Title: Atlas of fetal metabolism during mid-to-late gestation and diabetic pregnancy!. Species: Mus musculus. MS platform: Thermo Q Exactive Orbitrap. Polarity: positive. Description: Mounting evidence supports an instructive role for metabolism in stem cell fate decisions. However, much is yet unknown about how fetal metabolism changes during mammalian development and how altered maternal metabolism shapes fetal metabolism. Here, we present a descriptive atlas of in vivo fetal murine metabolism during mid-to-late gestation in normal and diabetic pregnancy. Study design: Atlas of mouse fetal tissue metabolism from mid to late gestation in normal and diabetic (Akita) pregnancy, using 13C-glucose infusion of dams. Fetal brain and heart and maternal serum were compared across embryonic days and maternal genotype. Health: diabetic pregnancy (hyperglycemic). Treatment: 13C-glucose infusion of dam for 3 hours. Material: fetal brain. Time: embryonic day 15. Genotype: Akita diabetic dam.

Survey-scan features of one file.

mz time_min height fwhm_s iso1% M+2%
438.3770 3.21 1.2e4 16 - -
167.0922 3.21 1.2e4 26 - -
174.1272 3.21 1.2e4 26 - -
370.2321 3.21 1.2e4 45 - -
220.1277 3.27 1.1e5 29 - -
453.1855 3.27 1.0e5 41 21 -
165.0856 3.27 8.9e4 45 - -
324.0900 3.27 8.2e4 51 - -
113.0345 3.27 3.3e4 45 - -
203.1101 3.27 2.9e4 57 - -
242.0860 3.27 1.5e4 32 - -
168.0956 3.27 1.3e4 38 - -
313.1328 3.27 1.3e4 22 - -
184.1075 3.27 1.2e4 22 - -
277.0937 3.27 1.2e4 29 - -
248.1120 3.27 1.1e4 38 - -
258.0727 3.32 1.6e5 42 9 -
246.1133 3.32 1.2e5 54 - -
150.1119 3.32 9.1e4 45 - -
220.2017 3.32 8.5e4 29 - -
217.0815 3.32 4.9e4 51 - -
220.1314 3.32 4.2e4 57 - -
264.0807 3.32 3.7e4 41 - -
220.1419 3.32 3.2e4 13 - -
245.1172 3.32 3.0e4 48 - -
220.1347 3.32 2.8e4 29 - -
346.0718 3.32 2.6e4 45 - -
256.1169 3.32 2.5e4 42 - -
405.1980 3.32 1.6e4 54 - -
218.0844 3.32 1.4e4 48 - -
143.0698 3.32 1.2e4 29 - -
178.9857 3.32 1.2e4 22 - -
166.0493 3.32 1.0e4 22 - -
222.1209 3.37 1.5e5 51 13 -
220.1534 3.37 1.5e5 29 9 -
461.2085 3.37 1.4e5 38 23 -
220.0850 3.37 7.7e4 16 - -
220.0280 3.37 7.4e4 26 - -
281.2938 3.37 7.3e4 51 20 -
221.1145 3.37 6.2e4 51 - -
212.0640 3.37 4.6e4 16 - -
479.1900 3.37 2.9e4 41 - -
74.0605 3.37 2.8e4 92 - -
98.0231 3.37 2.6e4 51 - -
480.2296 3.37 1.5e4 35 - -
212.1482 3.37 1.4e4 26 - -
391.9588 3.37 1.4e4 54 - -
227.1995 3.37 1.1e4 32 - -
220.1504 3.43 1.2e5 35 11 -
220.0731 3.43 3.5e4 48 - -
179.0630 3.43 2.6e4 150 - -
323.0938 3.43 2.2e4 45 - -
265.1747 3.43 1.8e4 38 - -
290.2676 3.43 1.3e4 61 - -
226.1062 3.43 1.3e4 35 - -
396.9144 3.43 1.0e4 42 - -
231.1150 3.43 9.7e3 26 - -
220.1059 3.48 1.4e5 51 - -
220.0924 3.48 4.2e4 29 - -
220.1609 3.48 3.5e4 32 - -
220.1386 3.48 3.5e4 26 - -
212.0701 3.48 2.4e4 19 - -
227.2110 3.48 1.3e4 54 - -
317.1529 3.48 1.1e4 19 - -
195.0645 3.48 9.3e3 35 - -
184.0961 3.53 1.1e5 57 - -
245.0943 3.53 7.5e4 48 - -
390.2216 3.53 3.9e4 51 - -
212.0747 3.53 2.7e4 26 - -
191.1020 3.53 1.3e4 29 - -
264.1582 3.53 1.3e4 57 - -
137.0818 3.53 1.2e4 16 - -
220.0309 3.59 1.3e5 42 8 -
182.0554 3.59 8.7e4 41 - -
212.0136 3.59 8.5e4 41 - -
135.0751 3.59 6.0e4 38 - -
342.2006 3.59 4.9e4 108 - -
182.0475 3.59 4.3e4 45 - -
220.0993 3.59 2.8e4 45 - -
257.1117 3.59 2.7e4 41 - -
401.2459 3.59 2.5e4 134 - -
175.1071 3.59 2.5e4 80 - -
244.1170 3.59 2.2e4 125 - -
427.1532 3.59 2.2e4 45 - -
274.1637 3.59 2.1e4 54 - -
124.0390 3.59 1.9e4 70 - -
189.1479 3.59 1.9e4 112 - -
346.1595 3.59 1.6e4 54 - -
469.1944 3.59 1.5e4 29 - -
255.1441 3.59 1.4e4 38 - -
132.0250 3.59 1.4e4 25 - -
225.1222 3.59 1.3e4 57 - -
104.0426 3.59 1.3e4 48 - -
271.1130 3.59 1.2e4 29 - -
147.1010 3.59 1.0e4 45 - -
394.0444 3.59 1.0e4 26 - -
114.0546 3.64 2.0e5 16 - -
245.1485 3.64 1.8e5 67 12 -
90.0552 3.64 9.6e4 45 - -
195.0960 3.64 9.0e4 35 - -
242.1118 3.64 8.2e4 41 - -
139.0497 3.64 5.5e4 41 - -
174.0753 3.64 5.4e4 61 - -
126.0659 3.64 3.7e4 45 - -
234.9814 3.64 3.0e4 67 - -
235.1167 3.64 2.8e4 137 - -
213.0515 3.64 2.2e4 32 - -
311.1257 3.64 2.1e4 45 - -
227.1016 3.64 2.0e4 96 - -
169.0853 3.64 1.8e4 67 - -
415.2095 3.64 1.4e4 96 - -
240.0835 3.64 1.3e4 16 - -
193.0012 3.64 1.2e4 60 - -
146.0806 3.69 1.4e5 48 12 16
171.0758 3.69 1.3e5 48 - -
328.1375 3.69 6.9e4 48 - -
200.0911 3.69 6.1e4 41 - -
211.9955 3.69 4.3e4 42 - -
126.0216 3.69 4.2e4 29 - -
214.0679 3.69 3.2e4 45 - -
334.1574 3.69 2.9e4 45 - -
212.0713 3.69 2.9e4 35 - -
156.0649 3.69 1.9e4 38 - -
271.0915 3.69 1.8e4 25 - -
122.0809 3.69 1.7e4 112 - -
221.0840 3.69 1.4e4 39 - -
246.0967 3.69 1.4e4 38 - -
220.1440 3.75 1.2e5 45 21 -
215.1383 3.75 1.1e5 22 - -
218.1016 3.75 5.9e4 51 - -
190.0138 3.75 5.5e4 35 - -
185.0585 3.75 5.3e4 29 - -
401.1005 3.75 3.8e4 35 - -
258.1690 3.75 3.5e4 19 - -
137.0584 3.75 2.4e4 25 - -
246.1439 3.75 2.2e4 58 - -
423.0820 3.75 2.2e4 42 - -
355.1707 3.75 1.8e4 16 - -
288.1428 3.75 1.4e4 25 - -
217.1792 3.75 1.0e4 41 - -
276.1793 3.80 1.5e5 83 19 -
333.1753 3.80 9.8e4 22 - -
276.1945 3.80 4.6e4 144 - -
114.0805 3.80 3.9e4 26 - -
158.0957 3.80 2.9e4 48 - -
114.0693 3.80 2.7e4 32 - -
329.1410 3.80 2.6e4 45 - -
253.0922 3.80 2.0e4 58 - -
208.0632 3.80 1.8e4 35 - -
468.2419 3.80 1.1e4 35 - -
141.0653 3.85 1.8e5 38 10 -
325.1524 3.85 1.0e5 32 - -
192.0682 3.85 6.0e4 19 - -
114.0984 3.85 4.6e4 35 - -
152.0371 3.85 4.6e4 41 - -
146.1171 3.85 4.5e4 48 - -
152.0561 3.85 4.2e4 35 - -
186.0753 3.85 3.9e4 45 - -
115.0864 3.85 2.7e4 19 - -
365.2053 3.85 2.2e4 131 - -
371.1655 3.85 2.0e4 16 - -
300.2882 3.85 2.0e4 29 - -
210.1331 3.85 1.6e4 22 - -
262.1426 3.85 1.5e4 89 - -
198.0425 3.85 1.4e4 16 - -
385.1951 3.90 1.5e5 29 18 -
115.0631 3.90 7.3e4 32 - -
228.2676 3.90 5.0e4 45 - -
227.1239 3.90 4.4e4 26 - -
212.1153 3.90 4.3e4 45 - -
136.0478 3.90 3.7e4 32 - -
302.3039 3.90 2.8e4 25 - -
300.1193 3.90 2.7e4 48 - -
330.1443 3.90 1.6e4 41 - -
73.0652 3.90 1.2e4 29 - -
166.0278 3.96 2.1e5 13 - -
294.1533 3.96 2.0e5 35 33 21
212.1293 3.96 1.3e5 32 - -
300.1734 3.96 8.8e4 38 - -
212.0635 3.96 7.8e4 45 - -
114.0332 3.96 5.2e4 35 - -
355.0916 3.96 4.3e4 22 - -
138.0544 3.96 4.2e4 38 - -
336.1906 3.96 4.1e4 26 - -
120.0946 3.96 3.5e4 23 - -
333.1097 3.96 3.4e4 19 - -
252.0888 3.96 3.4e4 42 - -
297.1640 3.96 2.8e4 38 - -
380.1896 3.96 2.7e4 61 - -
180.0320 3.96 2.6e4 29 - -
383.1795 3.96 2.1e4 26 - -
339.1396 3.96 2.0e4 22 - -
169.1329 3.96 1.9e4 115 - -
158.1377 3.96 1.9e4 22 - -
331.1483 3.96 1.9e4 22 - -
299.1699 3.96 1.5e4 16 - -
158.0647 3.96 1.5e4 25 - -
624.2086 3.96 1.4e4 25 - -
166.0302 4.01 1.9e5 19 - -
166.0782 4.01 1.8e5 22 - -
